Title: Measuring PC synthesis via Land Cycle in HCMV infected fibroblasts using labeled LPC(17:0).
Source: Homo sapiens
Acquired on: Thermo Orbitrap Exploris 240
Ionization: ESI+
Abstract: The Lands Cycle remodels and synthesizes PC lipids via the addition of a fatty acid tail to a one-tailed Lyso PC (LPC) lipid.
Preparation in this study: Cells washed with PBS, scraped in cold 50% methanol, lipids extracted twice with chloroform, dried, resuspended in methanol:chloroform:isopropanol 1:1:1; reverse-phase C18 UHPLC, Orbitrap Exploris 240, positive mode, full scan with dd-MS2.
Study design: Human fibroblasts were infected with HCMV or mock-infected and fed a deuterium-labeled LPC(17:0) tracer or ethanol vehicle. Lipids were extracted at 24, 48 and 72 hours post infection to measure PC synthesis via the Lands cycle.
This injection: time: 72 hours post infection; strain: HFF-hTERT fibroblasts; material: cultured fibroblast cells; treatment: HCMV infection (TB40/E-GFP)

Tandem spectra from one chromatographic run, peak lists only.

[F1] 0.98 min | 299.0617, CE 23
299.0622|1000 281.0518|583 224.1422|438 202.0654|789 110.9656|431 106.0487|407 63.8992|432

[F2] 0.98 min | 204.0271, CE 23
204.0269|1000 88.9781|268 85.0738|171

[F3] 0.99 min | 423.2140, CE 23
423.2137|1000 406.4308|77 363.7909|89 252.8593|79 245.0014|92 202.0655|150 132.8909|101 132.8353|98 121.8473|97 110.8419|88 76.0002|80 59.0329|86 58.9125|84 53.0471|82

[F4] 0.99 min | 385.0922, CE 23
385.0915|1000 235.0816|100 55.0543|98

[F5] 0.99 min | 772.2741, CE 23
432.4456|830 231.8739|1000 164.1595|711 162.8405|675 155.1594|794

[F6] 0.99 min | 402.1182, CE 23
226.9269|888 165.1335|1000 85.8666|878 69.0906|954

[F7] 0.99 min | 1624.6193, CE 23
677.2473|879 520.3802|1000 381.7776|925 320.8319|828 275.5352|859 212.2809|914 209.9047|870 155.4891|833

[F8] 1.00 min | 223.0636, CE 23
223.0641|1000 72.9370|135 59.0636|125 57.9256|149

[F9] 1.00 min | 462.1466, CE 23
388.4497|1000 372.6673|979 129.1276|889 55.9703|941

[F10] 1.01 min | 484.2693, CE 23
484.2747|1000 232.1262|625 225.2054|648 130.0184|541 123.9894|589 77.0303|604 59.9136|565 58.9176|586 54.0032|598

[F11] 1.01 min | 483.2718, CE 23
483.2717|1000 397.2959|140 286.2504|122 106.0988|144 101.9554|114

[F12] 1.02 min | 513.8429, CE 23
425.0232|545 202.0656|1000 105.9195|579 87.8665|536

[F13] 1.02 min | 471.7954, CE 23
465.3201|961 365.8277|1000 320.0670|920 59.9632|970

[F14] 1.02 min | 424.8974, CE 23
294.1929|923 285.9670|1000 174.8484|877 142.1479|920 116.1075|954 107.9247|847 64.9756|973 64.9308|903 51.9937|849

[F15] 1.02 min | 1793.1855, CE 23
1031.2393|909 963.9775|932 740.2950|954 622.8404|810 549.1752|931 504.7975|801 489.6895|697 375.4489|1000 291.3601|709 228.2887|843 167.4547|686

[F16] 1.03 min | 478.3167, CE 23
372.9793|999 168.7160|927 114.0295|986 93.6082|1000 61.4213|977 61.2931|948 57.1012|962 56.5922|894 55.7890|957

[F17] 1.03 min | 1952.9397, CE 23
1564.4814|943 1552.8734|898 860.1713|892 798.3895|776 709.9957|833 670.7985|826 530.7148|1000 507.3485|979 302.5995|972 168.5359|958

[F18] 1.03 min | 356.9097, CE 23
287.0070|1000 188.9344|613 171.2009|599 125.1584|694 105.9696|619 78.9776|675 77.9042|722

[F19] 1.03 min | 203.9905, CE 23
203.9902|1000 116.9918|128 94.9124|114 47.9282|153

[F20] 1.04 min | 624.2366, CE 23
596.5847|960 308.7687|969 239.0949|896 221.0843|1000 85.8956|809

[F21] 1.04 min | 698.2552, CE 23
461.8064|374 408.2115|355 369.1211|657 295.1628|415 295.1037|1000 239.0946|542 227.0937|440 221.0840|489 219.7442|369 183.1071|399

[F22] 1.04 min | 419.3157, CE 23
221.0205|469 202.0657|1000 149.1961|534 124.9513|484

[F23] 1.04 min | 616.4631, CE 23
537.3962|1000 454.9918|941 267.7757|902 228.9284|688 179.1003|959

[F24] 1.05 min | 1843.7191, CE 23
1778.8468|894 1413.6245|827 1340.2209|854 1257.8256|866 1171.9702|782 1021.5383|924 701.7324|795 518.9372|1000 468.3943|804 183.2727|762 181.7790|809 157.9487|804

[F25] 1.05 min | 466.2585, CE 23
384.2954|988 225.0643|1000 83.0242|976 71.8838|915

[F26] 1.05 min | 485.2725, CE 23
464.1167|937 295.7076|924 266.7199|1000 234.8333|959 78.9686|822

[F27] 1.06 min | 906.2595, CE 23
483.4833|650 429.0916|941 355.0708|1000 275.8086|719 152.0294|692 125.8550|770 110.8588|595

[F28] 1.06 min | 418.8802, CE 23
275.2343|927 198.1897|1000 120.9902|953 50.0529|917

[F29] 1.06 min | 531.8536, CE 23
529.2160|944 304.8245|835 297.3835|1000 220.3463|965 142.6713|869 72.5245|1000

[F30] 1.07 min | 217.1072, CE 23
217.1062|1000 214.1921|145 189.2072|159 172.8641|163 171.8994|143 155.0699|168

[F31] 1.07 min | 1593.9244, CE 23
1100.6975|888 657.4999|885 430.7357|1000 228.7285|863 213.4625|956 203.7027|816 166.9011|870 161.8938|889

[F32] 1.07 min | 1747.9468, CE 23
1406.2299|846 1192.6969|1000 550.8897|895 540.8816|854 364.8556|832 249.4510|793 209.9210|755 207.1404|874 183.8864|814 173.5130|729 166.6012|911

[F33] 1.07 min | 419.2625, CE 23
314.8113|904 146.9829|857 109.9450|1000 71.9721|812

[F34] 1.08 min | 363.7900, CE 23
318.7914|1000 242.2735|619 199.0033|581 194.1640|802 114.8374|633 90.8803|651 63.9869|586

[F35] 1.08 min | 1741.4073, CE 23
688.9081|750 556.6304|712 540.0977|1000 357.9377|665 300.8107|796 243.2744|820 152.1244|795

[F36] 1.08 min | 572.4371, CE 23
498.3581|988 439.7954|878 422.2973|913 166.1372|883 130.9564|1000 89.1087|953 86.8703|839 71.0312|997

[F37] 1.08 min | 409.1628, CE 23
409.1627|1000 346.4274|292 340.7856|281 318.7929|763 203.8361|317 92.0168|300 88.9781|281

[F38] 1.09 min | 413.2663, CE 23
413.2663|1000 369.9965|247 315.1779|216 312.1808|251 240.9897|239 139.9159|209

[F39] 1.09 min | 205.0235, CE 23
205.0233|1000 88.9781|193 57.9655|139

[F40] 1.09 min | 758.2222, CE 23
758.2255|81 503.1070|652 493.5517|40 475.0029|45 429.0883|718 415.0367|397 359.0287|397 355.0699|503 341.0197|105 299.0617|1000 295.1032|72 283.0310|40 281.0509|372 239.0944|248 227.9145|42 225.0437|90 221.0845|180 216.1728|41 167.0555|57 149.0451|153 130.0048|43 88.9780|57

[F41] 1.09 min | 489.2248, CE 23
489.2259|1000 472.8990|75 432.6592|70 432.2928|78 337.2663|71 294.8266|79 262.3038|68 213.9269|66 58.9540|68

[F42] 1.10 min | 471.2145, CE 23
471.2134|1000 174.1471|218 140.0868|235 78.0427|266 61.0107|255

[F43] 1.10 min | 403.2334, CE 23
251.7501|631 212.9159|598 205.0236|1000 203.2324|662 104.0669|598 99.8556|573

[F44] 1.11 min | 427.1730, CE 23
427.1740|1000 160.9878|230 143.8989|183 58.9634|201 55.0177|189 50.9540|204

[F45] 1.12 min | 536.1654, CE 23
503.1085|351 359.0284|243 343.2139|242 318.7923|285 299.0611|1000 281.0512|526 218.1028|238 157.1576|265 72.9136|228 70.0056|205

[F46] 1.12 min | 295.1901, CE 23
279.7841|996 241.1004|1000 190.8015|860 109.8959|928 103.9090|919

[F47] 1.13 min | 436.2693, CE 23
259.0253|933 245.0342|848 182.0399|861 173.9062|962 163.7963|1000 138.1033|864 116.1554|798 88.9781|827 74.9803|807

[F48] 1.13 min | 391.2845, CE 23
385.7817|955 244.3479|909 224.4670|803 164.8840|806 163.4798|822 113.9699|1000 85.7182|811 72.3074|895 70.1641|802 61.6740|857 59.5029|877 50.6178|771

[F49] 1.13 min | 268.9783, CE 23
251.9826|948 162.1528|873 73.0373|811 65.9885|1000

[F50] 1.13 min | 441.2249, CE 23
441.2242|1000 421.5522|47 299.6980|50 179.2469|57 163.2544|50 150.9734|49 140.6619|58 97.6060|49 90.7319|44 79.5561|51 56.3275|53

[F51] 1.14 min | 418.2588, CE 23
150.4404|1000 88.8150|933 68.1558|913 59.9218|969 51.6026|989

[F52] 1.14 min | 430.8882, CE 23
361.0266|1000 360.0292|609 327.0941|381 321.7474|406 152.0745|364 146.8761|353 77.9590|380 67.8877|424

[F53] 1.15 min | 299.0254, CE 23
189.8609|1000 117.1091|934

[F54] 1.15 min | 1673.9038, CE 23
538.9078|979 409.4393|1000 385.5846|860 353.3206|870 307.0387|883 180.8936|867 170.9562|875

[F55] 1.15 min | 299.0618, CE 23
299.0618|1000 174.0194|438 110.0170|445

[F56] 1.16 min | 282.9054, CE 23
234.3940|886 171.5281|845 160.6876|870 146.8814|896 127.0685|831 59.7603|898 55.8774|1000

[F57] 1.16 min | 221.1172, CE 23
221.1172|1000 93.1256|56 90.9766|246 88.9781|58 87.8720|59

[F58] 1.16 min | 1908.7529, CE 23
1851.7957|931 1818.1362|981 540.3588|1000 276.3473|815

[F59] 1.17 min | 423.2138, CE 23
423.2143|1000 420.9294|75 370.2488|76 363.0203|78 249.8730|83 181.0392|68 120.1084|75 93.9354|78

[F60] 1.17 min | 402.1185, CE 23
250.0775|502 204.0267|1000 165.0439|619 156.8977|522 142.8878|623 135.0670|556 74.0458|557 59.9967|527

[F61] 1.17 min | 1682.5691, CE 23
1528.4806|985 1161.3379|1000 445.9785|823 244.9048|797 201.7223|934 184.7707|824

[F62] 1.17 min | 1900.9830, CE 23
1479.2062|1000 1130.7048|860 1126.2883|875 1020.1503|948 965.2563|975 649.3693|784 449.7505|906 443.0432|841 424.0519|926 281.9896|889 268.6121|791 249.3484|895 231.2647|764 229.1048|765 220.8118|799 207.5415|858 207.1994|752 179.0827|806 176.0764|867 174.1748|892 163.5604|811

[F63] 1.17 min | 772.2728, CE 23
653.5644|1000 374.6798|771 371.2363|959 257.1208|996 111.0153|771 80.9480|870
